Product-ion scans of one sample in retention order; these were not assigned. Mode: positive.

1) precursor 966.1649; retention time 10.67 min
**DOMINANT** 966.1658 / 226.9496
**INTERMEDIATE** 931.1280 / 802.8867 / 566.8756 / 430.9193 / 362.9261 / 270.9843 / 158.9663
**MINOR** 964.6287 / 963.1646 / 954.0870 / 945.1408 / 943.6375 / 943.1537 / 942.6432 / 930.1204 / 923.6023 / 907.4094 / 832.9715 / 770.8914 / 717.1420 / 706.1338 / 657.9320 / 634.8764 / 600.8997 / 352.9016 / 352.8858 / 336.9309 / 327.1990 / 216.9251 / 200.9543 / 177.0055 / 129.9873 / 100.0812 / 90.9761

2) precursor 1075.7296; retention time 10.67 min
**DOMINANT** 1075.7234
**INTERMEDIATE** 226.9492
**MINOR** 1074.2037 / 1074.0321 / 1073.7771 / 1073.2617 / 1072.9661 / 1053.7290 / 1053.2969 / 1052.7379 / 1048.2325 / 1047.7256 / 1040.1902 / 1009.3051 / 938.7628 / 906.7965 / 870.7903 / 838.8414 / 770.8546 / 707.3834 / 703.8690 / 702.8661 / 634.8878 / 566.8770 / 498.8979 / 430.9132 / 363.9310 / 362.9270 / 337.1010 / 312.9885 / 310.9945 / 243.9426 / 227.9555 / 200.9772 / 184.9770 / 158.9643

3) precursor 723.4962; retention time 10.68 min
**DOMINANT** 706.1502 / 685.4334
**INTERMEDIATE** 723.4974 / 706.8268 / 706.4792 / 686.4395 / 226.9528
**MINOR** 721.5092 / 721.4642 / 720.4908 / 720.1478 / 705.8116 / 695.2217 / 690.1528 / 447.9079 / 430.9198 / 420.8861 / 362.9285 / 243.9448 / 158.9671 / 87.0434

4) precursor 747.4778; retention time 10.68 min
**DOMINANT** 725.8262 / 725.4916 / 724.8236
**INTERMEDIATE** 745.5189 / 744.8325 / 744.4995 / 726.5030 / 726.1650 / 725.1401 / 709.3702 / 706.8237 / 706.4781 / 706.1476 / 474.9424 / 430.9149 / 226.9503 / 158.9667
**MINOR** 745.1454 / 744.1494 / 726.8404 / 724.9891 / 706.3240 / 693.4891 / 681.8956 / 643.4484 / 540.9044 / 494.5764 / 457.5122 / 410.8275 / 407.6612 / 365.1341 / 362.9304 / 329.8744 / 304.9082 / 243.9381

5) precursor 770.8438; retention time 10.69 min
**DOMINANT** 226.9510
**INTERMEDIATE** 566.8840 / 498.9060 / 430.9200 / 362.9290 / 158.9639
**MINOR** 769.1962 / 768.5067 / 768.2489 / 768.0416 / 767.8121 / 767.7626 / 757.3006 / 756.3150 / 749.8261 / 744.7630 / 744.5106 / 727.0034 / 725.4827 / 725.1443 / 716.3104 / 715.8123 / 702.8735 / 671.1389 / 634.8839 / 500.9028 / 499.9099 / 432.9304 / 431.9170 / 430.8730 / 364.9763 / 294.9402 / 230.9880 / 227.9493 / 162.9919 / 90.9779

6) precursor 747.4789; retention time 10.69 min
**DOMINANT** 725.8296 / 725.4958 / 725.1563 / 724.8203
**INTERMEDIATE** 747.4779 / 745.1769 / 744.8389 / 744.4948 / 744.1610 / 726.8383 / 726.5003 / 726.1607 / 709.3812 / 707.1572 / 706.1516 / 226.9499 / 200.9496
**MINOR** 745.5006 / 745.4460 / 745.1152 / 726.0931 / 725.0750 / 724.9406 / 724.7450 / 724.6570 / 724.5339 / 706.8271 / 671.1090 / 661.2156 / 629.8883 / 582.3047 / 515.8898 / 447.9120 / 430.9027 / 362.9263 / 292.8576

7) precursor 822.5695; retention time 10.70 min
**DOMINANT** 822.5598 / 226.9520
**INTERMEDIATE** 821.0662 / 820.5627 / 803.5610 / 803.2188 / 802.8857 / 430.9094 / 362.9262
**MINOR** 820.9347 / 820.8887 / 820.2771 / 820.1641 / 817.3411 / 807.5447 / 806.5397 / 803.8832 / 797.5446 / 786.0162 / 785.5264 / 785.4370 / 764.3446 / 762.5180 / 725.9449 / 686.4236 / 565.3353 / 498.4775 / 452.7903 / 447.9054 / 442.8867 / 349.1935 / 343.2178 / 336.9263 / 298.9711 / 158.9635 / 90.9767

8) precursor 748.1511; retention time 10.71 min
**DOMINANT** 726.1637 / 725.8334 / 725.4964 / 725.1548 / 724.8139
**INTERMEDIATE** 745.1537 / 744.8398 / 726.5142 / 706.4830 / 706.1547 / 226.9493 / 90.9776
**MINOR** 745.5302 / 745.4269 / 744.5095 / 727.7775 / 710.7632 / 709.4073 / 707.9482 / 706.8263 / 706.5372 / 706.0986 / 701.4883 / 641.1285 / 611.9071 / 608.9660 / 546.3373 / 538.0111 / 374.9732 / 322.9991 / 312.0384 / 270.9693 / 226.9021 / 200.9525

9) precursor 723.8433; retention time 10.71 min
**DOMINANT** 685.4368
**INTERMEDIATE** 706.8104 / 706.4865 / 706.1538 / 686.4382 / 226.9525
**MINOR** 721.5897 / 721.4919 / 720.4867 / 704.4828 / 701.4951 / 320.8658 / 313.1989 / 216.9243 / 158.9649 / 87.0427

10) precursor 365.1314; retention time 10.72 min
**DOMINANT** 365.1365
**INTERMEDIATE** 226.9506 / 158.9640 / 90.9766
**MINOR** 363.2534 / 363.2329 / 363.1841 / 360.3530 / 298.9708 / 298.0327 / 295.9139 / 277.8599 / 252.8744 / 244.0914 / 243.0962 / 230.9870 / 168.9813 / 163.8030 / 108.9905 / 92.9793

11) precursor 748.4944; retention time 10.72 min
**DOMINANT** 725.8301 / 725.4908 / 725.1580 / 724.8174 / 226.9507
**INTERMEDIATE** 726.8360 / 726.5143 / 726.1649 / 709.3775
**MINOR** 748.5042 / 745.4051 / 744.5699 / 744.1852 / 741.5306 / 729.9950 / 729.4231 / 727.1591 / 724.3092 / 711.9900 / 707.1461 / 706.9862 / 706.8165 / 706.1757 / 701.5008 / 669.7424 / 602.5286 / 524.3492 / 362.9234 / 273.1825 / 270.9775 / 268.9671 / 234.9282 / 226.9198 / 200.9568 / 158.9610 / 101.0706

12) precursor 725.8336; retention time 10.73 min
**DOMINANT** 725.8326
**INTERMEDIATE** 685.4379
**MINOR** 724.1844 / 723.8416 / 723.5002 / 723.1611 / 707.1581 / 706.8210 / 706.4814 / 706.2739 / 706.1544 / 687.4551 / 686.4374 / 685.3505 / 490.8857 / 467.3128 / 387.2368 / 243.9442 / 226.9509 / 158.9632 / 87.0426

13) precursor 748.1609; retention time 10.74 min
**DOMINANT** 725.8325 / 725.5012
**INTERMEDIATE** 744.8365 / 726.5045 / 726.1647 / 725.1512 / 724.8215 / 226.9510
**MINOR** 746.6083 / 745.8155 / 745.1912 / 745.1366 / 736.3343 / 730.1663 / 729.1592 / 728.0071 / 726.8441 / 720.7964 / 712.8151 / 711.4062 / 709.3686 / 706.4885 / 706.1647 / 705.8030 / 691.9068 / 677.4024 / 614.9777 / 564.9267 / 515.8914 / 447.9123 / 437.1933 / 356.2026 / 305.8726 / 270.9740 / 201.9671 / 158.9601

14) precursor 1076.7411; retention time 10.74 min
**DOMINANT** 1076.7412
**INTERMEDIATE** 226.9489
**MINOR** 1074.7568 / 1074.2925 / 1074.2465 / 1073.7794 / 1073.2583 / 1053.2484 / 1052.7058 / 1048.7095 / 1048.2380 / 1047.7102 / 1047.2067 / 1046.6945 / 1029.7517 / 954.2781 / 912.5717 / 838.8472 / 772.8661 / 770.8441 / 634.8743 / 566.8823 / 559.5078 / 530.9153 / 498.9001 / 430.9171 / 430.8714 / 362.9238 / 337.1042 / 336.9292 / 332.0850 / 320.8581 / 254.1465 / 227.9541 / 227.0011 / 158.9622

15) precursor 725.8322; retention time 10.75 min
**DOMINANT** 725.8312
**MINOR** 724.1690 / 723.6360 / 723.5042 / 723.1674 / 709.8195 / 707.1566 / 706.8204 / 706.4888 / 706.1478 / 706.0896 / 705.8081 / 687.4422 / 686.4362 / 685.4334 / 487.3293 / 420.8826 / 365.1441 / 226.9475

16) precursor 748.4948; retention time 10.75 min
**DOMINANT** 726.1646 / 725.8311 / 725.4984
**INTERMEDIATE** 744.8341 / 726.5077 / 725.1559 / 724.8234 / 226.9528
**MINOR** 746.4981 / 745.1802 / 741.8480 / 730.1478 / 729.7462 / 727.8363 / 726.8854 / 726.8379 / 726.4205 / 725.7313 / 725.0150 / 720.1035 / 710.8171 / 710.3887 / 709.3855 / 706.1607 / 701.6681 / 691.1514 / 676.9244 / 632.0462 / 565.9523 / 472.9640 / 472.9185 / 449.9020 / 447.9067 / 437.1938 / 321.8101 / 158.9641

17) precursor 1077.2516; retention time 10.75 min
**DOMINANT** 1077.2543 / 1075.7328
**INTERMEDIATE** 226.9511
**MINOR** 1075.5597 / 1075.4420 / 1075.1818 / 1074.8219 / 1074.4905 / 1074.2584 / 1074.1604 / 1073.7362 / 1073.2296 / 1053.2217 / 1052.7333 / 1047.7224 / 939.4977 / 861.2321 / 860.9110 / 838.8350 / 770.8505 / 641.1528 / 634.8837 / 634.8508 / 498.9034 / 430.9084 / 362.9236 / 362.8913 / 337.0971 / 265.9567 / 243.9416 / 227.9485 / 186.1224 / 175.0409 / 162.9976 / 158.9672 / 99.0805

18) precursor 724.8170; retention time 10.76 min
**DOMINANT** 724.8176
**INTERMEDIATE** 686.4340 / 685.4362
**MINOR** 723.1612 / 721.8165 / 721.4912 / 707.4812 / 707.1524 / 706.8170 / 706.4841 / 706.1519 / 371.2401 / 325.2174 / 226.9524 / 117.0886 / 87.0452

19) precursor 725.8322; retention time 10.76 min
**DOMINANT** 725.8319
**MINOR** 724.1869 / 723.8512 / 723.4940 / 722.4840 / 720.4319 / 706.8171 / 706.4878 / 706.1474 / 705.8032 / 705.4647 / 687.4470 / 686.4387 / 685.4381 / 503.3267 / 371.2431 / 325.8852 / 273.1875 / 226.9530 / 115.0742

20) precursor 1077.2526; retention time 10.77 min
**DOMINANT** 1077.2518 / 1075.7242
**INTERMEDIATE** 226.9526
**MINOR** 1075.5934 / 1075.5310 / 1075.4395 / 1074.8163 / 1074.1470 / 1074.0664 / 1073.7488 / 1073.0494 / 1069.9858 / 1054.2535 / 1053.7223 / 1047.7365 / 1019.9404 / 938.8635 / 910.8947 / 909.9058 / 849.9324 / 838.8347 / 795.5400 / 770.8547 / 702.8701 / 689.9675 / 566.8876 / 438.1925 / 437.1795 / 430.9142 / 362.9253 / 298.9721 / 228.9569 / 200.9690 / 190.9700 / 158.9626

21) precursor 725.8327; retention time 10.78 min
**DOMINANT** 725.8331
**MINOR** 724.1855 / 724.1057 / 723.8476 / 723.5980 / 723.5054 / 723.0912 / 722.5165 / 710.1479 / 706.8165 / 706.4871 / 706.1481 / 686.4446 / 685.4372 / 496.3458 / 447.2899 / 305.8700 / 302.2115 / 244.1650 / 226.9552 / 216.9248 / 186.1249

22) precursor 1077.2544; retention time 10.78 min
**DOMINANT** 1077.2549
**INTERMEDIATE** 1075.7307 / 226.9505
**MINOR** 1075.4604 / 1074.7771 / 1074.2415 / 1068.7139 / 1053.2076 / 1048.2247 / 1030.7360 / 1028.5306 / 1024.1992 / 971.2477 / 900.2794 / 880.9259 / 791.5327 / 787.8243 / 770.8395 / 704.7225 / 702.8578 / 700.7719 / 498.9044 / 447.3189 / 430.9164 / 420.8815 / 365.1397 / 362.9248 / 348.1093 / 337.1046 / 333.9564 / 296.9460 / 294.9405 / 227.9516 / 200.9511 / 158.9626 / 117.0944

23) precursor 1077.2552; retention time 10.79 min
**DOMINANT** 1077.2460
**INTERMEDIATE** 1075.7181
**MINOR** 1075.2454 / 1074.9269 / 1074.7756 / 1074.2831 / 1073.7419 / 1073.2657 / 1053.2288 / 1052.7009 / 1047.7085 / 1029.6971 / 1010.3312 / 907.8057 / 795.5244 / 770.8462 / 702.8493 / 667.8433 / 634.8674 / 619.3948 / 566.8754 / 546.6903 / 463.1122 / 430.9138 / 401.9310 / 362.9236 / 342.2406 / 337.1053 / 336.9339 / 294.9396 / 265.9593 / 230.9816 / 227.9543 / 226.9498 / 162.0131 / 87.0451

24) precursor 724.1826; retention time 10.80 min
**DOMINANT** 685.4364
**INTERMEDIATE** 686.4407 / 505.3371 / 380.2479 / 226.9505
**MINOR** 722.5378 / 722.4802 / 721.5007 / 721.4338 / 687.4435 / 621.4197 / 563.3671 / 496.3307 / 438.7924 / 409.2634 / 387.2370 / 117.0878

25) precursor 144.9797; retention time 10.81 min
**DOMINANT** 121.9653
**INTERMEDIATE** 144.9818
**MINOR** 131.9603 / 123.9634 / 103.9551

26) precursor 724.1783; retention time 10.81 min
**DOMINANT** 685.4307
**INTERMEDIATE** 721.4918 / 686.4349 / 447.2876 / 409.2642 / 226.9495 / 158.9657
**MINOR** 722.5074 / 722.1389 / 679.4542 / 677.4363 / 619.4017 / 503.3215 / 430.9073 / 247.8347

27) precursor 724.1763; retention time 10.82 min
**DOMINANT** 685.4304
**INTERMEDIATE** 686.4412 / 226.9486
**MINOR** 722.4847 / 721.6374 / 721.4465 / 720.8342 / 720.6201 / 709.9994 / 706.4769 / 706.3560 / 706.1440 / 687.4366 / 679.4573 / 445.2688 / 371.2435 / 248.1626 / 186.1234

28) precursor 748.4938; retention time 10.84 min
**DOMINANT** 726.1660 / 725.8344 / 725.4976
**INTERMEDIATE** 745.1638 / 744.8301 / 726.5015
**MINOR** 748.5044 / 746.5016 / 745.8542 / 745.5963 / 745.5117 / 744.5004 / 727.1726 / 726.8365 / 726.7699 / 725.6292 / 725.1562 / 724.8200 / 710.3905 / 709.3749 / 706.2314 / 634.8990 / 616.5836 / 612.4079 / 545.1378 / 437.1906 / 270.9704 / 226.9504 / 200.9478 / 90.9758

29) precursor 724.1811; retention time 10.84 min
**DOMINANT** 685.4368
**INTERMEDIATE** 722.5020 / 686.4411 / 226.9506 / 87.0470
**MINOR** 721.5081 / 718.5091 / 706.4798 / 677.4503 / 467.3110 / 409.2636

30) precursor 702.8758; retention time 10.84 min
**DOMINANT** 430.9147 / 226.9517
**INTERMEDIATE** 362.9252 / 158.9629
**MINOR** 701.1410 / 700.4833 / 700.4342 / 700.0837 / 699.9666 / 699.4584 / 699.2211 / 698.9798 / 698.9429 / 685.4681 / 669.9391 / 667.3497 / 661.1123 / 566.8914 / 514.9315 / 499.9015 / 498.8994 / 431.9117 / 365.1332 / 363.0945 / 362.8521 / 335.9756 / 294.9466 / 294.9177 / 270.9859 / 253.8487 / 232.8986 / 226.8890 / 186.9058 / 140.0775 / 90.9760

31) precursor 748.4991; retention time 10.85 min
**DOMINANT** 726.1683 / 725.8326 / 725.4968
**INTERMEDIATE** 726.5039
**MINOR** 748.4971 / 745.8434 / 745.5014 / 745.1700 / 744.8335 / 744.5040 / 727.5205 / 727.1761 / 726.8318 / 725.9299 / 725.7683 / 725.1449 / 430.9145 / 362.9227 / 337.1108 / 270.9711 / 226.9528 / 158.9636

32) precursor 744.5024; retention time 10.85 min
**DOMINANT** 726.1699 / 725.8304 / 725.4981
**INTERMEDIATE** 744.5016 / 726.5065 / 226.9520
**MINOR** 742.3189 / 741.4811 / 734.6707 / 729.2182 / 728.1924 / 726.8387 / 726.0783 / 726.0056 / 725.1727 / 724.8295 / 721.3102 / 717.0712 / 701.4617 / 699.8828 / 663.3819 / 660.7844 / 542.9051 / 472.8985 / 362.9233 / 322.2179 / 265.9662 / 177.0156 / 87.0428

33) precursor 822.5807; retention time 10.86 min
**DOMINANT** 226.9518
**INTERMEDIATE** 821.0707 / 820.8970 / 820.8143 / 820.5742 / 820.2156 / 819.1064 / 804.2384 / 803.2283 / 799.1994 / 786.0267 / 785.5175 / 782.8757 / 726.1505 / 725.8279 / 725.4957 / 430.9201 / 211.9892 / 90.9757
**MINOR** 820.7664 / 820.4755 / 818.8776 / 803.0361 / 802.8566 / 769.5760 / 689.0517 / 685.4415 / 655.9480 / 649.8663 / 615.5694 / 439.1960 / 417.2574 / 313.2015 / 216.9309 / 145.9860

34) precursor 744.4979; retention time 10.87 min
**DOMINANT** 744.4992 / 726.1713 / 725.8333 / 725.4986
**INTERMEDIATE** 726.5094
**MINOR** 742.5991 / 742.5292 / 741.4964 / 740.5099 / 732.7932 / 726.8395 / 726.3165 / 726.0802 / 725.9642 / 725.7523 / 725.1561 / 724.8071 / 724.7159 / 718.4767 / 706.4130 / 659.4166 / 647.7028 / 583.3740 / 472.9207 / 430.9182 / 384.9618 / 362.9622 / 362.9249 / 353.1899 / 270.9792 / 226.9495 / 158.9637 / 150.1268

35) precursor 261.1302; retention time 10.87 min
**DOMINANT** 261.1308
**MINOR** 251.9154 / 221.1536 / 215.0358 / 149.0594 / 147.0823 / 144.9824 / 123.0412 / 113.0618 / 90.9755

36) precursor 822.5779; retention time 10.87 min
**DOMINANT** 822.5677
**INTERMEDIATE** 226.9536 / 158.9630
**MINOR** 820.9185 / 820.7454 / 820.6287 / 820.5532 / 819.2202 / 811.9763 / 805.5687 / 798.5182 / 798.1810 / 791.9195 / 787.5150 / 786.0200 / 785.5166 / 783.2490 / 778.3902 / 758.0021 / 726.1667 / 725.8412 / 712.6558 / 702.8569 / 686.4480 / 685.4346 / 634.8806 / 615.5768 / 583.8801 / 515.1019 / 430.9167 / 362.9224 / 276.9483 / 216.9223 / 144.9865 / 129.9888 / 90.9773

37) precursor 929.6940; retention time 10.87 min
**DOMINANT** 615.5775
**INTERMEDIATE** 616.5881 / 226.9536 / 158.9617
**MINOR** 925.9039 / 925.5681 / 908.8303 / 901.5984 / 895.5845 / 885.9670 / 861.2723 / 779.7759 / 744.8480 / 728.7946 / 725.8378 / 692.8031 / 638.9359 / 635.3683 / 618.5822 / 617.5947 / 615.4779 / 609.9998 / 587.5483 / 559.5162 / 498.8956 / 463.0938 / 439.9444 / 430.9172 / 316.9764 / 298.9763 / 252.9733 / 227.9535 / 217.0842 / 216.9252 / 184.0070 / 162.9947

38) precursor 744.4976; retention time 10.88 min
**DOMINANT** 744.4989 / 726.1660 / 725.8298 / 725.4999
**INTERMEDIATE** 726.5071
**MINOR** 742.8339 / 742.5049 / 742.4460 / 741.9925 / 741.4752 / 741.1774 / 740.4623 / 727.1724 / 726.8290 / 726.6868 / 726.3431 / 725.3690 / 725.3035 / 725.1466 / 721.0626 / 701.7625 / 701.4882 / 472.9008 / 430.9126 / 265.9626 / 243.9462 / 226.9485 / 200.9528 / 158.9619 / 155.0727 / 150.1256 / 90.9743

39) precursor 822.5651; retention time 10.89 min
**DOMINANT** 822.5651
**INTERMEDIATE** 226.9499
**MINOR** 820.9057 / 820.6337 / 820.5624 / 820.5063 / 819.8069 / 818.5497 / 802.8972 / 802.3271 / 802.2220 / 799.7394 / 785.5108 / 738.4980 / 725.4931 / 685.4247 / 619.3938 / 615.5787 / 561.3644 / 498.9029 / 447.9019 / 437.1949 / 379.9123 / 337.0474 / 329.2056 / 276.9433 / 275.1804 / 227.9590 / 226.9122 / 158.9613 / 158.1498 / 137.0952 / 90.9762

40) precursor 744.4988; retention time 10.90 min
**DOMINANT** 744.5025 / 726.1680 / 725.8349 / 725.4974
**INTERMEDIATE** 726.5015
**MINOR** 742.8310 / 741.9802 / 741.4857 / 728.1580 / 727.0726 / 726.8394 / 725.9809 / 725.1846 / 724.2966 / 719.6259 / 676.9576 / 628.0241 / 619.4072 / 537.9103 / 498.9114 / 472.9298 / 469.9030 / 404.9088 / 268.9586 / 265.9579 / 226.9526 / 158.9618 / 150.1302 / 132.9879 / 90.9733

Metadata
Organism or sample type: Homo sapiens
Instrument: maXis
Material: feces
Dataset: Danone fermentation study
Keywords: fecal, fermentation, fermented foods
